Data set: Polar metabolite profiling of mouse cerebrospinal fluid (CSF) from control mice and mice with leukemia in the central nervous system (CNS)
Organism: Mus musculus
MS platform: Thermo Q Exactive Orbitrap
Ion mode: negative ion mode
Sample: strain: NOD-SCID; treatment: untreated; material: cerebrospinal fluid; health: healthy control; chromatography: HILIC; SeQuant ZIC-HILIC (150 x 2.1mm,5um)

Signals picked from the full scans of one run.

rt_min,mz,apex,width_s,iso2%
4.49,112.987,2.7e6,22,-
4.49,94.996,2.6e6,10,-
4.49,205.974,2.1e6,14,-
4.49,226.009,1.8e6,24,-
4.49,309.993,1.4e6,16,-
4.52,257.869,5.0e6,10,-
4.52,395.996,3.1e6,14,-
4.52,189.992,2.1e6,8,-
4.52,241.974,1.3e6,12,-
4.54,394.909,2.0e6,8,-
4.54,258.999,9.4e5,21,-
4.55,211.025,5.5e6,14,-
4.55,154.996,4.2e6,21,-
4.55,82.996,2.2e6,13,-
4.55,243.990,1.3e6,3,-
4.57,164.018,4.5e6,51,-
4.57,124.987,4.5e6,52,-
4.57,259.970,3.8e6,42,-
4.57,181.992,2.3e6,10,-
4.60,395.171,3.7e6,4,-
4.60,232.986,3.7e6,16,-
4.60,394.751,3.6e6,6,-
4.60,258.004,3.2e6,6,-
4.60,233.977,1.3e6,10,-
4.62,303.966,5.7e5,10,-
4.62,228.979,4.7e6,4,-
4.62,123.986,3.6e6,68,-
4.62,261.990,2.7e6,11,-
4.65,75.009,3.6e6,11,-
4.65,229.016,2.5e6,10,-
4.65,395.023,2.0e6,6,-
4.68,278.984,4.5e6,14,-
4.68,111.994,4.1e6,73,-
4.68,234.970,2.4e6,8,-
4.68,245.039,1.3e6,5,-
4.70,257.872,5.2e6,15,-
4.70,201.021,3.4e6,43,-
4.70,234.985,1.7e6,8,-
4.73,394.924,5.3e6,41,-
4.73,257.959,4.0e6,8,-
4.73,395.942,3.1e6,8,-
4.73,88.106,2.6e6,13,-
4.73,230.994,2.5e6,6,-
4.73,88.105,2.4e6,33,-
4.73,78.906,1.8e6,10,-
4.73,394.878,1.5e6,3,-
4.73,395.030,1.4e6,6,-
4.76,395.175,5.0e6,11,-
4.76,812.922,3.6e6,8,-
4.76,228.996,2.3e6,7,-
4.78,394.750,2.2e6,6,-
4.78,175.010,4.7e6,94,-
4.78,394.761,4.3e6,14,-
4.78,258.004,3.7e6,8,-
4.78,120.999,3.2e6,35,-
4.78,175.486,2.6e6,8,-
4.78,306.962,2.5e6,6,-
4.78,257.950,2.1e6,11,-
4.78,71.014,1.6e6,6,-
4.81,226.009,3.0e6,10,-
4.81,229.992,2.7e6,6,-
4.84,101.024,5.2e6,21,-
4.84,139.985,4.4e6,75,-
4.84,394.916,3.7e6,30,-
4.84,214.995,3.3e6,10,-
4.84,181.992,1.9e6,6,-
4.84,139.023,1.8e6,8,-
4.86,94.996,2.2e6,8,-
4.86,310.977,1.9e6,25,-
4.89,229.016,1.9e6,5,-
4.89,309.993,1.8e6,6,-
4.89,303.984,1.7e6,6,-
4.89,243.990,1.6e6,5,-
4.92,261.974,5.3e6,60,-
4.92,791.018,4.9e6,13,-
4.92,257.870,4.9e6,5,-
4.92,198.002,2.9e6,22,-
4.92,257.955,2.8e6,13,-
4.92,278.999,2.2e6,6,-
4.92,395.023,2.0e6,10,-
4.92,233.977,1.9e6,6,-
4.92,307.129,1.4e6,8,-
4.94,162.002,5.0e6,73,-
4.94,154.995,3.9e6,6,-
4.94,618.958,1.5e6,14,-
4.97,395.181,4.0e6,7,-
4.97,232.993,3.7e6,8,-
4.97,258.096,3.2e6,6,-
4.97,243.985,2.5e6,8,-
4.97,82.996,2.5e6,6,-
4.97,156.001,2.3e6,6,-
4.97,394.878,2.2e6,5,-
4.97,306.844,1.6e6,11,-
4.99,138.988,4.3e6,6,-
4.99,225.997,3.2e6,14,-
4.99,350.987,2.7e6,8,-
4.99,394.908,2.7e6,5,-
4.99,228.996,2.0e6,6,-
4.99,258.008,1.5e6,6,-
5.02,395.016,3.2e6,14,-
5.05,201.992,5.4e6,89,-
5.05,201.002,4.9e6,44,-
5.05,88.106,3.2e6,17,-
5.07,228.979,4.5e6,32,-
5.07,795.940,5.4e6,38,-
5.07,201.021,3.8e6,17,-
5.07,174.002,3.5e6,13,-
5.07,212.018,2.3e6,10,-
5.07,275.014,2.1e6,8,-
5.07,189.992,2.0e6,6,-
5.07,396.934,1.9e6,14,-
5.09,261.600,1.7e6,103,-
5.10,177.979,3.9e6,24,-
5.10,345.002,2.9e6,29,-
5.10,257.956,2.6e6,9,-
5.10,164.072,1.9e6,6,-
5.13,230.995,2.7e6,17,-
5.13,243.985,2.6e6,8,-
5.13,302.015,1.9e6,5,-
5.13,258.999,1.7e6,13,-
5.15,175.486,5.5e6,14,-
5.15,257.874,4.6e6,8,-
5.15,232.986,4.1e6,6,-
5.15,175.982,4.0e6,8,-
5.15,134.007,3.7e6,16,-
5.15,395.181,3.4e6,8,-
5.15,348.012,2.5e6,8,-
5.17,261.592,1.3e6,105,-
5.18,278.999,1.7e6,6,-
5.21,395.174,5.5e6,14,-
5.21,395.995,3.7e6,5,-
5.21,153.988,3.5e6,8,-
5.21,101.024,2.8e6,6,-
5.21,243.990,2.2e6,5,-
5.22,395.015,2.8e6,25,-
5.23,234.985,1.7e6,6,-
5.26,175.982,4.5e6,8,-
5.26,154.996,4.2e6,22,-
5.26,395.169,3.4e6,5,-
5.26,234.970,2.7e6,5,-
5.26,306.962,2.2e6,8,-
5.29,259.970,3.8e6,41,-
5.29,228.008,2.4e6,29,-
5.29,259.963,2.2e6,3,-
5.31,117.037,3.8e6,27,-
5.31,198.002,3.5e6,21,-
5.31,91.700,2.2e6,46,-
5.31,261.989,2.1e6,11,-
5.31,93.044,1.6e6,8,-
5.34,307.004,4.6e6,40,-
5.34,225.997,3.3e6,6,-
5.36,395.008,4.9e6,84,-
5.36,270.997,4.5e6,10,-
5.36,257.868,3.4e6,8,-
5.36,305.978,2.5e6,21,-
5.36,306.841,1.3e6,10,-
5.38,396.934,1.7e6,11,-
5.38,302.015,1.3e6,5,-
5.39,154.996,4.2e6,10,-
5.39,395.181,4.1e6,7,-
5.39,212.984,4.1e6,70,-
5.39,201.002,3.4e6,29,-
5.39,244.008,1.7e6,5,-
5.42,394.752,4.8e6,10,-
5.42,235.977,1.7e6,11,-
5.42,261.990,1.2e6,5,-
5.44,262.983,2.7e6,11,-
5.44,306.962,2.0e6,3,-
5.47,258.091,4.8e6,30,-
5.50,174.002,3.2e6,24,-
5.50,226.009,2.3e6,5,-
5.50,243.990,1.6e6,8,-
5.54,345.002,3.4e6,16,-
5.55,258.089,3.9e6,7,-
5.55,225.997,2.8e6,16,-
5.57,302.015,1.2e6,5,-
5.58,232.993,4.1e6,8,-
5.58,177.979,3.4e6,25,-
5.60,154.996,4.9e6,8,-
5.60,258.094,4.6e6,11,-
5.60,88.105,3.6e6,41,-
5.60,226.009,2.3e6,6,-
5.63,87.995,5.0e6,75,-
5.63,257.872,4.5e6,14,-
5.63,88.107,3.3e6,40,-
5.63,256.974,3.1e6,6,-
5.63,399.961,1.5e6,6,-
5.66,257.959,3.7e6,8,-
5.66,124.987,2.9e6,13,-
5.66,111.994,2.6e6,16,-
5.66,228.008,2.5e6,10,-
5.66,244.008,2.2e6,5,-
5.67,395.016,2.3e6,21,-
5.68,305.970,4.7e6,86,-
5.68,394.916,3.4e6,14,-
5.68,201.021,2.4e6,10,-
5.68,261.990,2.4e6,5,-
5.68,310.977,2.2e6,13,-
5.68,228.996,1.9e6,8,-
5.68,148.994,1.8e6,10,-
5.68,303.984,1.4e6,7,-
5.70,478.926,3.8e6,10,-
5.70,689.027,1.4e6,14,-
5.71,174.002,2.8e6,6,-
5.71,78.906,1.7e6,19,-
5.71,243.985,1.4e6,7,-
5.71,480.923,1.2e6,3,-
5.71,325.998,9.8e5,6,-
5.73,348.012,2.4e6,11,-
5.73,322.989,1.5e6,3,-
5.78,394.916,2.5e6,16,-
5.79,178.992,3.2e6,40,-
5.79,395.054,2.1e6,4,-
5.79,294.055,2.1e6,11,-
5.79,306.962,1.5e6,7,-
5.81,394.752,4.1e6,7,-
5.81,154.996,3.1e6,11,-
5.81,322.989,1.8e6,3,-
5.81,122.025,1.4e6,6,-
5.84,151.981,4.9e6,14,-
5.84,812.923,4.7e6,46,-
5.84,426.938,4.6e6,3,-
5.84,80.965,3.4e6,24,-
5.84,416.948,2.8e6,6,-
5.84,302.014,9.3e5,5,-
5.87,276.017,4.5e6,43,-
5.87,183.087,4.5e6,17,-
5.87,277.009,2.2e6,11,-
5.87,319.004,1.9e6,10,-
5.87,270.043,1.9e6,30,-
5.87,394.878,1.5e6,4,-
5.87,165.041,1.0e6,6,-
5.87,382.965,9.6e5,6,-
5.87,264.072,8.2e5,6,-
5.87,306.844,5.6e5,10,-
5.89,132.996,3.1e6,16,-
5.89,117.019,2.8e6,24,-
5.89,241.036,2.0e6,10,-
5.89,116.040,1.5e6,16,-
5.89,273.006,1.5e6,7,-
5.89,256.974,9.4e5,7,-
5.89,395.108,6.8e5,6,-
5.92,94.981,4.1e6,27,-
5.92,245.030,3.4e6,24,-
5.92,153.992,3.3e6,16,-
5.92,625.952,2.3e6,59,-
5.92,395.054,1.3e6,5,-
5.92,246.067,9.3e5,14,-
5.92,169.987,7.0e5,8,-
5.95,245.039,2.3e6,132,-
5.95,335.017,1.7e6,13,-
5.95,139.985,9.6e5,6,-
5.95,259.046,6.5e5,5,-
5.95,325.999,5.9e5,8,-
5.96,244.008,9.0e5,10,-
5.96,626.954,6.1e5,40,-
5.97,130.087,3.6e6,22,-
5.97,395.171,2.8e6,14,-
5.97,171.015,1.3e6,6,-
5.97,270.062,1.0e6,17,-
5.97,89.002,8.2e5,22,-
5.97,274.000,7.6e5,5,-
5.97,365.000,4.8e5,8,-
6.00,151.007,1.1e6,10,-
6.00,111.994,7.0e5,10,-
6.03,273.006,9.9e5,8,-
6.03,267.074,9.1e5,6,-
6.03,259.970,8.7e5,5,-
6.03,348.012,6.6e5,3,-
6.03,168.013,5.6e5,6,-
6.05,136.040,1.1e6,129,-
6.05,122.025,1.0e6,11,-
6.08,394.763,1.8e6,6,-
6.08,304.978,1.5e6,4,-
6.08,96.970,9.3e5,14,-
6.08,247.046,7.0e5,22,-
6.08,243.990,6.4e5,8,-
6.08,243.051,6.1e5,10,-
6.08,323.982,5.9e5,11,-
6.10,99.009,3.2e6,19,-
6.10,586.993,1.7e6,32,-
6.10,246.023,1.6e6,19,-
6.10,761.970,9.7e5,21,-
6.10,142.015,5.7e5,21,-
6.10,84.332,5.2e5,13,-
6.10,277.018,4.6e5,17,-
6.13,217.020,1.9e6,36,-
6.13,394.877,9.4e5,13,-
6.16,112.988,9.6e5,29,-
6.16,365.000,7.2e5,5,-
6.16,181.992,7.2e5,10,-
6.16,594.979,7.1e5,16,-
6.18,245.015,3.7e6,43,-
6.18,99.009,2.4e6,22,-
6.18,395.995,1.5e6,8,-
6.18,261.062,1.4e6,46,-
6.18,235.046,1.1e6,21,-
6.21,153.992,1.4e6,13,-
6.21,148.994,1.2e6,32,-
6.21,110.025,1.1e6,63,-
6.21,246.067,8.5e5,13,-
6.21,584.978,5.4e5,6,-
6.21,117.056,5.0e5,21,-
6.24,151.061,5.3e6,52,-
6.24,316.041,2.1e6,28,-
6.24,395.175,1.7e6,5,-
6.24,149.046,9.6e5,14,-
6.24,394.764,7.6e5,4,-
6.24,84.332,4.8e5,13,-
6.26,100.040,2.3e6,51,-
6.26,203.083,1.7e6,16,-
6.26,303.053,8.5e5,13,-
6.26,208.036,7.7e5,8,-
6.26,201.088,7.3e5,16,-
6.26,137.036,7.0e5,14,-
6.26,297.883,6.8e5,22,-
6.26,214.966,6.5e5,17,-
6.26,394.908,6.3e5,8,-
6.29,140.035,9.4e5,25,-
6.29,89.002,6.4e5,6,-
6.29,555.021,5.3e5,24,-
6.29,248.067,4.5e5,10,-
6.32,148.044,2.9e6,22,-
6.32,89.021,1.3e6,10,-
6.32,216.051,6.3e5,19,-
6.32,243.051,5.1e5,11,-
6.32,102.020,5.1e5,25,-
6.34,247.063,3.9e6,21,-
6.34,288.918,8.2e5,5,-
6.34,403.069,7.3e5,15,-
6.34,168.013,6.4e5,60,-
6.34,166.054,5.8e5,38,-
6.34,391.071,5.7e5,40,-
6.34,123.009,4.6e5,8,-
6.34,161.046,4.5e5,8,-
6.37,289.037,3.7e6,27,-
6.37,171.005,3.4e6,40,-
6.37,583.016,2.8e6,28,-
6.37,154.058,2.8e6,21,-
6.37,189.058,1.9e6,49,-
6.37,221.013,1.1e6,4,-
6.37,89.002,9.5e5,6,-
6.37,288.041,8.5e5,26,-
6.37,160.062,7.9e5,24,-
6.37,307.048,6.5e5,15,-
6.37,154.985,4.7e5,8,-
6.39,89.021,1.9e6,16,-
6.39,187.049,1.4e6,8,-
6.39,198.041,1.0e6,36,-
6.39,582.019,7.6e5,19,-
6.39,395.170,7.2e5,13,-
6.39,814.921,4.9e5,11,-
6.39,188.061,4.9e5,8,-
6.42,159.030,4.0e6,44,-
6.42,726.996,1.2e6,22,-
6.42,566.978,8.7e5,23,-
6.42,214.053,8.3e5,27,-
6.42,82.030,4.4e5,16,-
6.42,362.091,4.4e5,17,-
6.45,75.009,3.5e6,32,-
6.45,141.019,2.0e6,21,-
6.45,89.047,1.1e6,36,-
6.45,127.015,6.5e5,29,-
6.45,168.030,6.4e5,13,-
6.45,120.999,5.1e5,17,-
6.45,184.025,4.6e5,29,-
6.47,161.009,3.5e6,35,-
6.47,243.032,3.1e6,27,-
6.47,91.029,2.9e6,49,-
6.47,337.042,2.2e6,36,-
6.47,89.020,1.6e6,6,-
6.47,179.056,1.2e6,52,-
6.47,189.046,1.1e6,27,-
6.47,263.058,6.3e5,29,-
6.47,219.068,4.5e5,14,-
6.50,172.025,2.2e6,40,-
6.50,201.058,1.0e6,27,-
6.50,280.104,4.7e5,8,-
6.50,231.068,4.4e5,10,-
6.53,101.024,5.5e6,59,-
6.53,128.035,5.0e6,70,-
6.53,115.021,1.6e6,35,-
6.53,242.078,1.2e6,14,-
6.53,287.058,9.3e5,25,-
6.53,242.036,7.6e5,25,-
6.53,157.062,7.1e5,13,-
6.53,229.977,6.4e5,40,-
6.53,114.024,5.9e5,21,-
6.53,122.025,5.7e5,35,-
6.53,137.036,5.4e5,16,-
6.53,556.982,4.9e5,13,-
6.53,123.902,4.6e5,10,-
6.53,361.095,4.5e5,8,-
6.55,89.002,8.4e5,19,-
6.55,192.088,7.5e5,22,-
6.55,187.033,6.8e5,10,-
6.55,221.012,6.2e5,6,-
6.55,537.010,5.1e5,6,-
6.55,345.064,5.0e5,19,-
6.58,75.009,4.1e6,8,-
